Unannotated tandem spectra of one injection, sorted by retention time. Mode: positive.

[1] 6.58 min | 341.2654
341.2678	999
184.0709	83
124.9999	44
152.0647	44
131.0861	40

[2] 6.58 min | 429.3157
429.3164	999
427.1801	18
255.2087	16
244.0191	14

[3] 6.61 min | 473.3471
473.3429	999
135.0027	59
431.4342	42
470.2828	38

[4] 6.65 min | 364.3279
364.3267	999
126.0689	270
139.0708	157
124.0507	85
264.2712	82
184.0732	58
184.0087	56
95.0848	54
216.9929	50
336.3203	48
125.0008	42
339.2216	42
114.0624	41

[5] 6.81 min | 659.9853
133.0841	999
459.2801	976
269.9970	823
243.0045	787

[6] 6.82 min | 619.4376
540.0064	999
619.4419	768
477.9908	434
558.0151	350
393.9691	230
455.9824	198
475.9886	191
415.9629	172
539.9280	140
413.9747	139
331.9555	121
351.9685	91
289.9459	68
457.9815	64
353.9637	57
329.9537	54
125.9917	54
245.9391	51

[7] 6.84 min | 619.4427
619.4383	999
540.0071	629
477.9853	317
558.0131	206
393.9690	154
475.9938	143
455.9872	121
415.9753	95
331.9527	73
413.9677	71
289.9414	48
478.9779	46
311.9479	44
540.9885	42
351.9648	38
395.9638	38
329.9512	36
457.9924	35

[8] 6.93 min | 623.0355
623.0325	999
540.0072	895
477.9863	370
558.0177	310
393.9692	253
475.9949	223
455.9835	185
331.9548	155
415.9735	140
541.0062	126
413.9753	95
289.9386	93
351.9595	84
291.9371	69
619.4372	66
287.9420	65
457.9863	61
620.4419	55

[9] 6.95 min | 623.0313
623.0324	999
540.0071	938
477.9900	422
558.0138	354
393.9667	246
475.9944	198
413.9724	198
455.9825	193
415.9724	174
331.9532	159
289.9419	108
411.9862	99
351.9592	93
478.9798	81
541.0008	80
352.9388	72
287.9476	70
457.9795	67

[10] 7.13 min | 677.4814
677.4769	999
200.9462	113
184.0666	96
349.0425	73
292.1652	58
312.9701	53

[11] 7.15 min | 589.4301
589.4256	999
373.2130	40
126.0564	24
200.9573	23
373.1348	20
252.2631	20
133.0815	20
284.9875	19
506.3725	19
152.0324	19
428.2193	18
234.9148	18

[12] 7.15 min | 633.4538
633.4570	999
373.2083	91
238.9532	38
234.2091	36
226.9431	34
372.0492	34
184.0615	32

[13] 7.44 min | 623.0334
540.0074	999
623.0333	964
477.9876	397
475.9946	346
558.0181	292
393.9704	290
413.9752	197
455.9824	173
557.9794	150
541.0032	135
331.9494	127
415.9570	110
415.9745	105
289.9425	98
245.9322	80
269.9367	78
309.9550	78
351.9594	78

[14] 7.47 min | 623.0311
540.0057	999
623.0334	875
558.0179	386
477.9899	327
475.9908	300
415.9696	236
455.9882	228
413.9794	195
393.9694	191
331.9598	188
351.9598	173
541.0087	163
289.9487	93
391.9709	84
329.9514	80
353.9455	76
559.0229	68
226.9754	66

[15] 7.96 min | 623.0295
540.0068	999
623.0350	971
558.0211	339
477.9886	319
475.9838	234
455.9925	221
393.9705	194
415.9693	184
541.0063	152
351.9581	118
331.9488	114
413.9745	110
353.9534	106
478.9755	93
457.9795	87
216.9257	86
289.9415	86
332.9406	86

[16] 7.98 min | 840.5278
184.0710	999
146.9796	334
782.5664	310
723.4683	126
362.9287	110
783.5438	109
185.0694	83
226.9465	71
599.5129	69
784.5593	64
649.5188	64
724.4713	63
577.5183	62
362.8613	61
430.8998	60
654.6311	57
650.5260	55
95.0835	54

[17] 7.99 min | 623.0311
540.0081	999
623.0333	902
558.0167	379
477.9878	371
455.9841	283
393.9600	274
415.9720	252
475.9940	189
541.0231	123
311.9515	115
413.9705	106
289.9475	101
290.9325	98
457.9730	97
331.9528	88
478.9922	88
287.9497	81
559.0089	79

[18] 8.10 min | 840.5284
184.0731	999
723.4918	195
146.9805	167
226.9405	148
782.5528	145
783.5678	121
599.4944	104
185.0759	61
724.5167	55
832.5743	51
135.0007	50
725.5008	49
504.3101	46
362.9134	45
117.0827	44
294.9486	42
784.6297	42
259.1232	40

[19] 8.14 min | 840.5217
184.0711	999
146.9799	338
226.9487	277
782.5704	208
783.5805	165
723.4730	132
782.5262	130
599.4962	122
185.0724	93
724.4749	91
782.4800	89
577.5288	86
378.9050	85
783.5293	75
362.9359	69
599.4594	69
773.5170	69
158.9585	68

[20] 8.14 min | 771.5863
184.0725	999
146.9820	124
185.0746	98
226.9535	63
341.3085	56
629.5515	55
599.5040	52
760.6042	45
761.5954	45
630.5540	44
184.0041	42
339.2848	32
599.4347	31
362.9308	30

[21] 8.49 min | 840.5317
184.0729	999
226.9515	328
146.9797	304
782.5579	210
723.4996	165
783.5632	139
185.0783	138
599.5059	101
600.5079	95
599.4788	91
782.4988	89
200.9304	87
724.5018	80
577.5154	79
336.9299	74
723.4459	70
432.8700	63
362.9297	62

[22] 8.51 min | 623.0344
623.0361	999
540.0090	723
558.0156	359
475.9937	327
477.9898	324
393.9706	197
455.9810	148
413.9846	143
351.9483	140
415.9468	135
158.9623	123
415.9821	121
200.9502	103
541.0110	101
216.9133	94
329.9609	89
290.9077	84
331.9558	82

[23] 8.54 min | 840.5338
184.0728	999
226.9499	470
782.5573	415
146.9827	214
185.0749	162
362.9193	152
200.9551	138
599.5065	135
430.8938	124
783.5616	123
723.4997	121
723.4691	116
600.5013	80
578.5110	72
300.8944	67
310.9105	67
158.9581	66
421.2326	63

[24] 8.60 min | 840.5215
184.0738	999
226.9497	413
783.5804	229
782.5914	176
782.5406	174
146.9759	162
599.4761	145
599.5116	143
723.4916	126
577.5199	118
185.0712	111
600.5144	101
158.9632	90
724.4693	80
837.6099	80
577.4673	72
97.1027	71
556.8898	71

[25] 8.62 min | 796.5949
184.0731	999
782.5624	252
146.9817	138
655.5387	122
200.9515	115
655.5864	91
761.5909	83
783.5318	76
724.4813	75
656.5716	68
599.5131	67
783.5787	61
751.5238	60
226.9508	60
524.8221	60
185.0819	59
749.5035	59
784.5748	58

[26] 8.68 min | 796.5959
184.0711	999
782.5712	233
655.5874	216
146.9831	131
185.0784	121
218.9182	105
656.5661	86
459.2483	85
226.9445	80
657.5436	77
793.6109	64
341.3011	62
737.5355	62
474.9608	59
783.5927	58
783.4890	57
655.4767	56
627.5610	56

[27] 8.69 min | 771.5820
184.0720	999
226.9483	502
362.9275	186
146.9816	182
185.0827	133
158.9547	131
629.5383	115
628.5173	115
200.9465	95
184.0056	91
341.2961	84
216.9218	82
430.8734	78
226.9186	76
627.5534	75
760.5202	66
630.5385	62
768.5882	62

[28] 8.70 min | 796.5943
184.0726	999
146.9803	167
655.5800	160
226.9462	138
782.5614	129
656.5543	115
783.5720	102
459.2243	74
724.5057	73
723.4569	59
216.9230	55
135.0029	55
723.5044	54
185.0723	52
625.4943	51
794.6124	49
260.9543	48
286.9959	43

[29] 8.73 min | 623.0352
623.0366	999
540.0035	795
455.9869	316
475.9958	251
393.9590	249
477.9880	241
558.0060	200
415.9762	198
226.9491	167
216.9217	138
413.9819	129
457.9850	121
539.8937	105
289.9349	99
395.9662	97
541.0030	87
200.9512	84
158.9562	67

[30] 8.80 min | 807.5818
184.0721	999
749.5101	69
146.9799	65
625.5076	50
185.0752	46

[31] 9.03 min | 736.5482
184.0715	999
736.5536	846
454.2907	669
226.9507	407
455.3007	228
200.9534	204
158.9699	162
135.0050	159
454.1997	95
185.0733	81
379.2624	73
733.5181	70
270.9689	67
326.9029	66
436.2831	58
216.9130	56
661.5115	52
227.9225	47

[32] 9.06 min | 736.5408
184.0703	999
226.9497	843
200.9506	460
736.5474	403
394.8806	173
454.2901	159
158.9603	121
185.0779	104
328.9128	101
270.9825	83
216.9257	81
326.8978	81
394.8466	81
455.2920	79
184.0360	77
294.9439	77
463.8177	64
498.8854	59

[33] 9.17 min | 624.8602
622.0313	999
623.0306	201
226.9512	189
540.0033	180
158.9629	108
216.9237	92
621.9235	77
200.9465	70
393.9659	56
415.9546	55
558.0265	54
413.9726	50
477.9724	46
455.9962	42
541.0074	40
478.9914	37
218.9139	33
351.9543	33

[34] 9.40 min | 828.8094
226.9492	999
216.9218	507
420.8845	176
158.9647	165
146.9796	162
218.9110	161
352.8900	125
200.9469	106
430.9217	98
362.9168	80
336.9270	62
773.4901	58
294.9266	57
421.1972	56
227.9528	56
556.8342	55
135.0063	52
184.0674	52

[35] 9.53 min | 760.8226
184.0719	999
226.9503	275
216.9216	178
352.8948	77
200.9517	76
218.9211	47
185.0735	46
158.9631	42

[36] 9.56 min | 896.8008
226.9501	999
216.9224	310
420.8883	309
352.8980	193
352.8723	190
135.0030	161
200.9539	150
158.9609	120
430.9223	114
362.9221	108
421.8705	107
354.8876	101
294.9474	99
216.8983	95
488.8537	93
430.8842	79
832.5862	79
270.9808	76

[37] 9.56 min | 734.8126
226.9525	999
158.9662	339
200.9491	325
270.9758	152
216.9218	145
394.8803	94
184.0802	85
294.9305	81
200.9093	80
326.9072	73
218.9173	63
135.0021	62
268.9713	58
226.8761	52
275.0847	48
362.9221	48
336.9197	48
329.2089	47

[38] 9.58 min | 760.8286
184.0726	999
226.9501	277
216.9213	164
158.9638	64
218.9217	59
352.8990	47
200.9498	44
185.0726	43
362.9209	43
420.8804	31

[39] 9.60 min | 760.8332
184.0718	999
226.9510	418
216.9216	199
352.8988	90
158.9632	78
185.0728	74
218.9182	66
294.9403	60
200.9502	57
362.9221	42
227.9566	39

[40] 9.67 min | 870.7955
226.9506	999
200.9487	293
362.9164	241
270.9760	171
336.9244	141
216.9170	115
226.9119	108
134.9977	97
158.9602	90
326.8991	84
404.8925	80
430.9090	75
352.9005	74
294.9211	72
462.8626	72
227.9583	68
396.9101	68
530.8538	60

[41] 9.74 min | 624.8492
622.0287	999
226.9508	450
158.9611	282
216.9198	268
623.0391	230
539.9873	156
558.0247	95
200.9488	70
621.9340	70
218.9247	67
455.9913	61
477.9968	55
413.9853	54
539.9269	51
284.9112	50
457.9726	46
477.9597	45
352.9041	45

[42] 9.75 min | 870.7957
226.9534	999
270.9798	292
200.9516	213
158.9608	212
135.0021	144
336.9268	136
216.9234	130
352.8977	111
362.9151	107
430.9053	96
394.8924	84
218.9165	70
325.9059	68
462.8859	68
337.9253	51
394.8660	48
298.0072	45
464.8973	44

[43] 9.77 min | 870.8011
226.9497	999
200.9539	310
270.9771	254
362.9182	160
158.9637	152
216.9163	132
430.9020	117
394.8821	111
294.9350	104
396.9032	83
396.9271	77
336.9330	75
462.8728	68
227.9505	59
135.0010	54
184.0718	54
465.2144	47
218.9201	47

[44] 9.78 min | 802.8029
226.9514	999
270.9756	290
200.9498	222
158.9649	130
216.9264	108
336.9289	86
216.9062	68
430.8915	64
227.9532	59
146.9765	57
362.9237	56
392.8914	51
336.9079	51
134.9959	47
378.9106	45
218.9197	44
313.2660	44
294.9157	43

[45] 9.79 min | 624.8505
622.0277	999
226.9490	467
216.9194	355
623.0306	249
158.9630	208
218.9192	134
540.0132	94
477.9893	73
539.9735	67
455.9816	62
393.9597	58
475.9832	54
176.0663	54
200.9512	54
437.2061	53
125.9898	53
622.9839	52
558.0308	46

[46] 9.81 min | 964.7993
226.9504	999
216.9248	390
420.8815	309
352.8933	293
362.9218	285
200.9526	245
270.9678	178
430.9039	174
488.8755	166
158.9629	143
158.9483	136
294.9435	104
314.9921	94
556.8651	91
420.8441	84
422.8760	81
437.1881	81
146.9797	78

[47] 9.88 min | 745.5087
200.9521	999
226.9520	389
270.9772	238
336.9250	219
685.4471	113
158.9632	108
270.9499	98
216.8967	89
216.9230	71
472.9009	62
174.9430	61
416.1449	60
404.9055	59
158.9469	58
134.9743	58
243.9886	58
234.9984	52
607.4561	52

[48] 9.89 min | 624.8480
622.0372	999
226.9521	732
216.9232	537
158.9614	322
623.0378	289
540.0120	178
218.9209	128
294.9329	86
135.0008	84
200.9563	77
475.9864	70
393.9605	67
352.8783	66
541.0132	59
478.9824	58
477.9879	56
243.9328	51
269.9383	51

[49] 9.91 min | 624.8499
622.0282	999
226.9504	803
158.9635	450
216.9218	415
623.0274	263
539.9967	213
621.9377	134
218.9212	133
476.0005	120
200.9522	114
477.9632	90
455.9912	75
311.3172	67
352.8844	56
216.8706	55
393.9803	55
266.9915	52
539.9090	50

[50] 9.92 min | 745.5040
200.9509	999
226.9509	502
270.9794	311
336.9238	268
135.0014	231
685.4415	132
158.9641	128
404.9138	94
216.9159	83
472.9088	81
227.9495	79
184.0553	78
686.4199	60
218.9139	58
242.9409	58
244.9646	56
328.1541	55
456.8590	55

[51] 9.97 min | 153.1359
153.1362	999
111.0851	133
125.1062	80
123.0833	58
107.0755	49

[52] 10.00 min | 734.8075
226.9506	999
158.9648	302
200.9513	288
270.9695	198
294.9316	132
184.0719	127
135.0004	73
362.9128	69
227.9565	58
184.0357	51
326.8894	49
528.8663	49
336.9316	49
271.9814	48
430.9214	46
216.8947	46
218.9120	45
243.9910	45

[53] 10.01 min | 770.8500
226.9499	999
362.9285	204
158.9609	151
430.9084	58
294.9286	52
135.0021	35
227.9461	32

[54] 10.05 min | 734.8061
226.9511	999
158.9657	281
200.9500	210
270.9669	156
326.9011	137
184.0711	105
294.9457	97
394.8752	88
362.9196	83
430.9183	75
190.9217	68
336.9036	63
324.8899	62
394.9662	59
202.9921	57
266.9919	54
201.9447	53
258.9173	51

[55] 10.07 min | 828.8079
226.9508	999
216.9235	553
352.8954	303
158.9646	233
362.9238	162
420.8617	157
218.9147	153
200.9494	135
354.8920	101
270.9782	84
228.9501	71
649.5214	71
270.9578	68
430.9240	68
135.0020	66
284.9085	65
294.9287	61
404.9080	60

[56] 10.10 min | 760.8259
184.0719	999
226.9506	791
216.9219	496
200.9494	154
158.9641	138
352.8871	115
420.8867	95
294.9394	86
430.9197	68
218.9148	61
422.8933	57
185.0768	55
362.9157	44
430.8955	44
186.0727	43
176.0645	40
354.8967	36
757.6163	34

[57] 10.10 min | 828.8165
226.9502	999
216.9244	607
362.9266	236
352.8953	195
218.9201	168
158.9660	167
200.9523	150
420.8829	133
227.9562	124
294.9330	108
430.9148	100
488.8708	93
135.0034	93
336.9243	82
270.9735	72
422.8749	70
354.8931	65
301.1402	60

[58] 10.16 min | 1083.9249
553.4585	999
226.9486	440
554.4609	414
336.9208	246
474.9333	157
472.9004	141
158.9639	125
540.8925	110
553.3673	105
216.9168	77
294.9465	77
352.8898	77
430.9080	77
608.8920	66
362.9142	64
420.8742	60
540.8220	59
751.5234	59

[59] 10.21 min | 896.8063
226.9516	999
362.9286	444
216.9247	395
420.8793	359
352.8926	231
200.9508	202
218.9186	184
354.8939	166
498.8946	141
294.9331	117
270.9784	116
489.8861	99
158.9539	96
336.9228	95
430.9317	93
488.8644	92
227.9583	88
311.0017	83

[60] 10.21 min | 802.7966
226.9481	999
158.9635	299
200.9476	141
430.9090	119
270.9765	116
226.9077	107
134.9989	93
352.8803	93
294.9496	89
294.9325	87
362.9285	82
394.8833	66
336.9197	64
244.9839	57
226.8839	56
216.8800	54
243.9423	52
326.8905	46

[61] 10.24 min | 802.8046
226.9514	999
158.9645	297
200.9501	240
362.9265	169
216.9235	167
270.9841	163
134.9993	126
294.9362	121
336.9272	76
337.9915	54
326.8932	53
250.1713	52
200.9251	51
474.8874	51
329.9608	48
430.9119	47
378.9665	47
265.9660	46

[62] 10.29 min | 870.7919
226.9517	999
362.9227	218
158.9627	135
430.9073	131
270.9824	121
294.9364	113
326.9030	106
392.8927	99
200.9493	95
404.9021	79
460.8739	71
430.8629	71
598.8375	66
227.9595	64
336.9316	64
216.8975	58
396.9351	58
216.9230	55

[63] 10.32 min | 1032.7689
226.9513	999
362.9196	348
420.8783	294
430.9148	254
216.9136	184
488.8651	182
158.9653	174
354.9030	130
556.8619	128
294.9390	127
624.8561	120
692.8258	92
200.9482	89
558.8647	86
352.8868	83
556.8285	77
227.9573	76
298.0049	75

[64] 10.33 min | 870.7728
226.9469	999
362.9229	315
158.9620	303
270.9727	210
430.9108	198
294.9263	177
200.9486	155
336.9266	142
134.9995	120
394.8812	97
216.9211	81
132.9943	79
420.8557	71
190.9261	65
420.8835	57
326.8888	54
243.9241	51
256.9785	50

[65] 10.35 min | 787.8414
184.0717	999
226.9472	801
158.9613	264
200.9521	247
270.9758	214
243.9409	116
176.0612	107
244.9541	92
185.0725	88
294.9345	79
216.9163	78
146.9805	77
447.8790	70
134.9986	66
315.0160	63
362.9225	62
311.9232	61
355.9074	60

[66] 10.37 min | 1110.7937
226.9504	999
430.9091	622
362.9218	450
566.8875	331
498.9031	260
634.8665	197
158.9627	115
294.9306	109
226.8907	106
430.8568	106
200.9478	92
270.9612	80
434.9426	77
216.9139	71
420.8723	71
806.1470	68
227.9567	67
808.5814	66

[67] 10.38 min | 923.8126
226.9491	999
362.9300	171
294.9422	155
158.9621	153
379.9084	130
216.9252	124
430.9335	112
270.9780	96
200.9476	94
378.9197	94
379.8805	76
311.9352	71
783.5693	70
146.9848	69
380.9352	66
176.0608	66
202.9832	64
352.8846	64

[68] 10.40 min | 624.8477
622.0275	999
226.9513	977
158.9668	466
216.9221	408
200.9527	231
623.0311	219
540.0000	158
477.9805	109
621.9202	105
226.9233	102
218.9210	101
415.9803	86
475.9983	79
539.9410	78
558.0392	75
622.9843	74
245.9355	58
286.9639	53

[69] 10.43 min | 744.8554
200.9487	999
226.9497	340
270.9709	336
336.9275	242
135.0021	135
404.9082	99
268.9423	74
216.9169	68
174.9424	50
158.9612	49
192.0473	48
540.8857	46
201.9668	46
588.8203	44
276.9459	39
253.0250	37
419.0988	37

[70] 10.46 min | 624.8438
622.0296	999
226.9515	861
216.9218	449
623.0186	261
158.9619	214
200.9442	138
621.9195	136
218.9138	130
134.9996	118
540.0044	108
393.9683	97
558.0244	92
477.9861	68
227.9570	63
176.0685	62
270.9332	62
362.9153	57
350.9484	55

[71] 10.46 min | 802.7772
226.9494	999
200.9515	295
158.9625	278
362.9179	162
294.9394	126
270.9717	110
430.9147	90
176.0623	84
216.9201	74
135.0027	72
326.8870	64
394.8902	59
268.9559	51
270.9352	46
420.8884	43
324.8840	42
462.8444	42
385.2026	40

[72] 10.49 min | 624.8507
622.0275	999
226.9492	592
216.9237	589
158.9615	415
623.0298	270
218.9178	150
540.0131	140
539.9743	135
200.9551	129
475.9883	93
621.8941	84
477.9946	77
362.9416	68
621.8531	68
226.9138	62
541.0017	62
156.9870	55
393.9774	54

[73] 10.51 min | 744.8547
200.9519	999
270.9787	378
226.9532	330
336.9279	271
158.9595	159
135.0065	131
216.9195	92
132.9813	89
404.9152	56
227.9610	51
269.9986	47
244.9685	40
422.8860	40
580.5659	39
476.1873	38

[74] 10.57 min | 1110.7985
226.9514	999
430.9101	744
362.9274	451
498.8969	280
294.9359	191
634.8805	167
566.8943	139
770.8514	99
702.8755	98
270.9706	97
566.8471	97
634.8369	72
363.9170	67
498.7892	67
498.8408	65
421.9266	61
314.9192	59
228.9482	52

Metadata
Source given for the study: animalia
Instrument: maXis
Preparation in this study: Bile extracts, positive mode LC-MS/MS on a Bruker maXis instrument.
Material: bile
Method: positive mode LC-MS/MS, maXis
Project: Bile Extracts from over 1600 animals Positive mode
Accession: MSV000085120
